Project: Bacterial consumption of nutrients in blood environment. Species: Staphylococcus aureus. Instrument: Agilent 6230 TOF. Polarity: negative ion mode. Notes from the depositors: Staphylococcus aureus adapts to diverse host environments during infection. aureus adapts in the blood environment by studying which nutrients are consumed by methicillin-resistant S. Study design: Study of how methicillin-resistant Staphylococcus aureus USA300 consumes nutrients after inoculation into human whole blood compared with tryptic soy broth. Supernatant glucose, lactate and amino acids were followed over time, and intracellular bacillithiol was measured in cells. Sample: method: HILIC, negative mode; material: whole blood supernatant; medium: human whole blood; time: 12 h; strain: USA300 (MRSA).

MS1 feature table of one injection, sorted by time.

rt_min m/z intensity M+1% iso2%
3.39 599.096 7.7e3 - -
3.39 166.018 7.6e3 - -
3.39 607.127 7.4e3 - -
3.39 161.041 7.2e3 - -
3.39 961.010 6.3e3 - -
3.39 97.967 6.2e3 - -
3.39 543.129 6.0e3 - -
3.41 235.092 1.1e4 - -
3.41 617.153 1.0e4 - -
3.41 239.038 8.0e3 - -
3.43 498.304 2.4e4 - -
3.43 148.027 6.2e3 - -
3.43 224.038 6.2e3 - -
3.44 165.020 2.1e4 - -
3.44 137.891 1.9e4 - -
3.44 317.030 9.1e3 - -
3.44 299.150 9.1e3 - -
3.44 779.053 7.5e3 - -
3.46 157.977 1.3e4 - -
3.46 156.923 9.8e3 - -
3.46 248.041 7.3e3 - -
3.46 169.834 7.0e3 - -
3.46 84.006 6.2e3 - -
3.48 197.998 1.1e4 - -
3.48 183.027 9.0e3 - -
3.49 170.832 2.2e4 - -
3.49 171.056 2.0e4 - -
3.49 176.841 1.6e4 - -
3.49 168.986 8.6e3 - -
3.49 551.364 7.8e3 - -
3.49 137.961 7.7e3 - -
3.51 571.496 2.4e4 - -
3.51 116.926 2.0e4 - -
3.51 230.009 1.7e4 - -
3.51 133.945 1.5e4 - -
3.51 157.009 1.5e4 - -
3.51 116.951 1.2e4 - -
3.51 396.144 8.4e3 - -
3.51 224.041 7.0e3 - -
3.51 264.966 7.0e3 - -
3.53 154.926 2.6e4 - -
3.53 172.831 1.9e4 - -
3.53 445.137 7.6e3 - -
3.53 295.906 6.6e3 - -
3.54 255.029 3.0e4 - -
3.54 573.494 1.1e4 - -
3.54 431.128 8.0e3 - -
3.54 181.949 7.0e3 - -
3.54 369.116 6.7e3 - -
3.54 699.475 6.2e3 - -
3.56 309.994 1.1e4 - -
3.56 250.061 8.7e3 - -
3.56 600.527 6.8e3 - -
3.56 203.043 6.3e3 - -
3.56 332.851 6.0e3 - -
3.56 219.055 6.0e3 - -
3.58 301.071 1.2e4 - -
3.58 439.238 1.1e4 - -
3.58 174.831 9.5e3 - -
3.58 362.944 8.3e3 - -
3.58 277.076 7.5e3 - -
3.58 175.037 6.5e3 - -
3.61 599.522 2.2e4 - -
3.61 737.454 2.1e4 49 -
3.61 291.916 8.5e3 - -
3.61 193.939 7.3e3 - -
3.61 402.118 7.1e3 - -
3.61 452.807 7.0e3 - -
3.61 500.279 6.9e3 - -
3.61 466.260 6.4e3 - -
3.61 110.987 6.0e3 - -
3.61 578.285 6.0e3 - -
3.63 480.307 1.3e4 32 -
3.64 383.142 6.5e3 - -
3.64 578.382 6.0e3 - -
3.66 336.898 1.4e4 - -
3.66 197.958 1.1e4 - -
3.68 92.927 1.7e4 - -
3.68 626.546 1.3e4 - -
3.68 572.499 1.1e4 - -
3.68 209.026 9.2e3 - -
3.68 173.007 8.4e3 - -
3.69 94.924 1.1e4 - -
3.69 478.292 9.8e3 - -
3.71 225.059 1.4e4 - -
3.71 220.950 1.1e4 - -
3.71 179.052 7.3e3 - -
3.71 236.091 7.1e3 - -
3.71 390.856 6.4e3 - -
3.73 168.835 1.5e4 - -
3.73 270.915 1.1e4 - -
3.73 268.902 9.1e3 - -
3.73 369.122 6.8e3 - -
3.74 690.095 7.1e3 - -
3.74 627.552 7.1e3 - -
3.74 1035.819 7.0e3 - -
3.74 451.126 6.5e3 - -
3.74 183.020 6.1e3 - -
3.76 278.902 1.8e4 - -
3.76 209.935 6.1e3 - -
3.78 116.929 2.1e4 - -
3.78 240.936 1.4e4 - -
3.78 255.033 6.7e3 - -
3.78 163.964 6.7e3 - -
3.78 628.094 6.5e3 - -
3.78 219.051 6.3e3 - -
3.78 203.052 5.9e3 - -
3.79 235.958 2.8e4 - -
3.79 236.921 1.2e4 - -
3.79 476.277 1.0e4 - -
3.79 254.926 9.5e3 - -
3.79 369.114 6.8e3 - -
3.79 285.933 6.3e3 - -
3.81 164.956 1.5e4 - -
3.81 320.916 1.3e4 - -
3.81 174.967 9.2e3 - -
3.81 172.048 8.8e3 - -
3.81 162.966 8.4e3 - -
3.81 452.276 8.3e3 - -
3.81 243.046 7.8e3 - -
3.81 260.912 7.1e3 - -
3.83 223.949 2.1e4 - -
3.83 296.893 2.0e4 - -
3.83 243.937 7.0e3 - -
3.83 173.006 7.0e3 - -
3.83 171.831 5.9e3 - -
3.84 303.921 2.3e4 21 -
3.84 215.920 1.2e4 - -
3.84 267.117 9.9e3 - -
3.86 238.924 2.1e4 - -
3.86 1037.987 9.3e3 - -
3.88 321.914 2.0e4 - -
3.88 133.948 1.5e4 - -
3.88 121.943 1.2e4 - -
3.88 111.864 1.1e4 - -
3.88 302.923 7.5e3 - -
3.88 203.972 6.1e3 - -
3.89 198.927 1.7e4 - -
3.89 318.918 1.0e4 - -
3.89 525.231 8.6e3 - -
3.89 243.040 6.4e3 - -
3.89 181.946 5.9e3 - -
3.91 178.942 2.5e4 - -
3.91 240.098 1.4e4 - -
3.91 222.950 1.3e4 - -
3.91 356.891 1.2e4 - -
3.91 525.236 7.8e3 - -
3.91 171.005 6.6e3 - -
3.91 351.058 6.3e3 - -
3.93 258.916 1.9e4 - -
3.94 293.908 2.6e4 - -
3.94 133.944 1.2e4 - -
3.94 374.878 8.4e3 - -
3.96 850.558 2.9e4 57 -
3.96 840.531 1.9e4 57 -
3.96 195.934 1.1e4 - -
3.96 284.965 1.1e4 - -
3.96 277.906 9.3e3 - -
3.96 390.870 7.3e3 - -
3.98 162.838 2.0e4 - -
3.98 338.906 6.8e3 - -
3.99 160.841 2.4e4 - -
3.99 256.926 2.0e4 - -
3.99 842.541 1.6e4 - -
3.99 291.920 1.3e4 - -
3.99 368.911 1.1e4 - -
3.99 902.526 1.1e4 53 -
3.99 242.091 8.5e3 - -
3.99 904.544 7.7e3 - -
3.99 164.835 7.3e3 - -
3.99 814.516 7.2e3 63 -
3.99 405.226 7.1e3 - -
4.01 852.571 2.5e4 55 -
4.01 222.946 1.5e4 - -
4.01 275.934 1.4e4 - -
4.01 918.543 8.0e3 67 -
4.03 264.941 1.2e4 - -
4.03 285.934 6.0e3 - -
4.04 910.525 7.5e3 72 -
4.04 920.559 6.8e3 66 -
4.04 366.156 6.5e3 - -
4.06 824.544 1.3e4 56 -
4.06 876.499 8.5e3 - -
4.06 232.938 8.0e3 - -
4.06 277.070 7.6e3 - -
4.06 173.036 7.2e3 - -
4.06 471.136 6.1e3 - -
4.08 278.114 1.7e4 - -
4.08 936.492 1.1e4 46 -
4.08 1038.002 8.4e3 - -
4.08 296.977 7.4e3 - -
4.08 418.122 6.1e3 - -
4.08 266.985 6.1e3 - -
4.09 633.325 2.3e4 36 -
4.09 391.101 1.7e4 - -
4.09 356.898 1.1e4 - -
4.09 946.517 9.1e3 - -
4.09 952.504 9.0e3 - -
4.09 401.131 6.3e3 - -
4.09 255.032 6.1e3 - -
4.11 894.545 3.3e4 53 -
4.11 146.028 2.9e4 - -
4.11 878.532 2.5e4 55 -
4.11 244.012 2.0e4 - -
4.11 884.517 1.9e4 45 -
4.11 256.930 1.8e4 - -
4.11 843.546 1.5e4 75 -
4.11 962.527 1.2e4 61 -
4.11 874.489 8.6e3 57 -
4.11 998.488 6.1e3 - -
4.11 418.116 6.0e3 - -
4.11 1030.510 5.8e3 - -
4.13 246.007 1.6e4 - -
4.13 111.861 1.1e4 - -
4.13 393.100 6.4e3 - -
4.13 489.128 6.0e3 - -
4.13 976.508 5.9e3 - -
4.14 350.163 1.0e4 38 -
4.14 332.079 7.3e3 - -
4.14 307.056 6.5e3 - -
4.14 183.005 6.3e3 - -
4.14 207.008 5.9e3 - -
4.16 282.997 2.1e4 - -
4.16 224.046 1.2e4 - -
4.16 305.059 9.7e3 - -
4.16 162.962 6.8e3 - -
4.18 800.542 1.2e4 67 -
4.18 236.086 6.3e3 - -
4.18 403.262 6.0e3 - -
4.19 256.932 1.6e4 - -
4.19 1021.587 1.3e4 - -
4.21 886.525 1.2e4 61 -
4.21 1022.492 1.1e4 - -
4.21 880.550 9.7e3 - -
4.21 375.186 9.1e3 - -
4.23 896.559 1.6e4 50 -
4.23 364.164 1.4e4 - -
4.23 391.178 1.1e4 - -
4.23 855.585 9.3e3 - -
4.23 964.541 7.3e3 51 -
4.23 845.560 6.2e3 - -
4.24 222.049 2.6e4 - -
4.24 328.186 1.8e4 - -
4.24 111.868 1.2e4 - -
4.24 116.952 8.5e3 - -
4.24 258.026 6.0e3 - -
4.26 819.543 1.9e4 67 -
4.26 549.165 7.6e3 - -
4.26 189.005 7.1e3 - -
4.26 503.152 7.1e3 - -
4.26 426.181 7.0e3 - -
4.28 348.168 2.5e4 - -
4.28 325.114 1.2e4 - -
4.28 912.506 8.1e3 - -
4.28 259.042 7.9e3 - -
4.28 157.975 7.1e3 - -
4.28 162.960 6.1e3 - -
4.28 442.183 5.9e3 - -
4.28 219.049 5.8e3 - -
4.29 216.025 1.0e4 - -
4.29 289.137 8.5e3 - -
4.29 202.102 8.3e3 - -
4.29 90.131 7.7e3 - -
4.29 245.030 7.7e3 - -
4.29 351.055 7.5e3 - -
4.29 954.512 7.3e3 - -
4.29 1023.490 7.2e3 67 -
4.29 338.912 6.9e3 - -
4.31 854.564 2.2e4 52 -
4.31 355.918 9.3e3 - -
4.31 369.111 7.5e3 - -
4.31 157.978 6.4e3 - -
4.33 300.066 1.8e4 - -
4.33 217.023 1.2e4 - -
4.33 922.537 8.4e3 52 -
4.33 320.915 6.6e3 - -
4.33 877.504 6.3e3 - -
4.33 349.161 5.9e3 - -
4.34 89.024 2.0e4 - -
4.34 229.998 1.4e4 - -
4.34 132.012 1.3e4 - -
4.34 159.064 1.2e4 - -
4.34 190.069 1.2e4 - -
4.34 238.083 6.3e3 - -
4.36 231.989 8.4e3 - -
4.36 390.210 6.3e3 - -
4.38 860.517 1.9e4 50 -
4.38 938.530 1.6e4 67 -
4.38 850.496 7.6e3 54 -
4.39 293.926 1.8e4 - -
4.39 235.962 1.5e4 - -
4.39 358.195 1.3e4 - -
4.39 928.505 1.1e4 54 55
4.39 553.152 7.1e3 - -
4.39 1006.516 6.9e3 69 -
4.41 339.034 1.7e4 - -
4.41 160.961 1.5e4 - -
4.43 302.067 1.4e4 25 45
4.43 329.082 9.6e3 - -
4.43 350.918 9.0e3 - -
4.43 338.908 7.4e3 - -
4.43 996.480 6.7e3 - -
4.43 380.086 6.0e3 - -
4.44 356.905 1.1e4 - -
4.44 99.970 1.0e4 - -
4.44 174.974 9.0e3 - -
4.44 862.521 8.9e3 - -
4.44 137.001 8.1e3 - -
4.44 127.986 6.6e3 - -
4.44 329.962 6.5e3 - -
4.44 189.000 6.4e3 - -
4.44 337.928 5.9e3 - -
4.46 257.046 7.3e3 - -
4.48 804.569 2.5e4 - -
4.48 1116.458 1.3e4 67 43
4.48 284.967 8.2e3 - -
4.48 171.002 6.8e3 - -
4.49 1094.475 1.8e4 58 -
4.49 204.972 1.2e4 - -
4.49 270.054 1.0e4 - -
4.49 242.043 1.0e4 - -
4.49 1138.440 9.0e3 63 -
4.49 117.018 6.8e3 - -
4.49 546.734 6.7e3 52 -
4.51 239.992 2.2e4 - -
4.51 830.586 1.3e4 - -
4.51 88.004 9.1e3 - -
4.51 271.063 7.2e3 - -
4.51 189.003 7.0e3 - -
4.51 268.908 6.1e3 - -
4.53 220.955 1.4e4 - -
4.53 252.017 1.1e4 - -
4.53 1037.994 8.9e3 - -
4.54 136.883 2.9e4 - -
4.54 143.981 2.9e4 - -
4.54 158.989 2.1e4 - -
4.54 293.931 2.0e4 - -
4.54 301.070 1.5e4 - -
4.54 147.972 8.3e3 - -
4.56 336.925 3.2e4 - -
4.56 254.959 2.7e4 - -
4.56 256.938 1.9e4 - -
4.56 218.961 1.1e4 - -
4.56 245.028 6.5e3 - -
4.58 297.019 2.2e4 - -
4.58 334.930 1.6e4 - -
4.58 186.007 1.4e4 - -
4.58 356.911 1.3e4 - -
4.58 223.045 1.2e4 - -
4.58 148.968 1.0e4 - -
4.58 242.036 1.0e4 - -
4.58 187.008 9.5e3 - -
4.58 362.967 6.5e3 - -
4.59 350.924 1.6e4 - -
4.59 353.923 1.4e4 - -
4.59 264.936 1.3e4 - -
4.59 224.037 8.6e3 - -
4.59 340.204 7.5e3 - -
4.59 271.059 6.9e3 - -
4.59 101.967 6.9e3 - -
4.61 102.957 3.2e4 - -
4.61 235.957 2.1e4 - -
4.61 252.021 1.3e4 - -
4.61 355.917 1.3e4 - -
4.61 432.893 8.3e3 - -
4.63 104.954 1.0e4 - -
4.63 805.573 1.0e4 - -
4.63 519.162 7.7e3 - -
4.64 248.041 9.0e3 - -
4.64 1035.805 8.3e3 - -
4.66 281.027 2.7e4 - -
4.66 220.957 1.5e4 - -
4.66 316.940 8.2e3 - -
4.66 366.923 6.0e3 - -
4.68 759.150 1.3e4 39 81
4.68 837.164 1.2e4 - -
4.68 549.167 8.7e3 - -
4.68 853.153 6.8e3 - -
4.68 1055.877 6.3e3 - -
4.69 769.177 2.7e4 31 43
4.69 847.193 1.8e4 35 -
4.69 326.121 1.5e4 - -
4.69 759.147 1.3e4 38 79
4.69 440.118 1.3e4 - -
4.69 244.017 8.0e3 - -
4.69 821.147 7.0e3 - -
4.69 831.591 6.9e3 - -
4.71 728.209 2.3e4 29 -
4.71 389.121 2.0e4 38 -
4.71 763.188 1.9e4 36 -
4.71 1021.582 1.2e4 - -
4.71 215.922 7.8e3 - -
4.71 831.177 6.8e3 - -
4.71 171.062 6.3e3 - -
4.71 295.912 6.0e3 - -
4.73 362.101 3.2e4 23 -
4.73 299.049 2.1e4 - -
4.73 308.098 1.8e4 - -
4.73 116.929 1.5e4 - -
4.73 240.939 1.1e4 - -
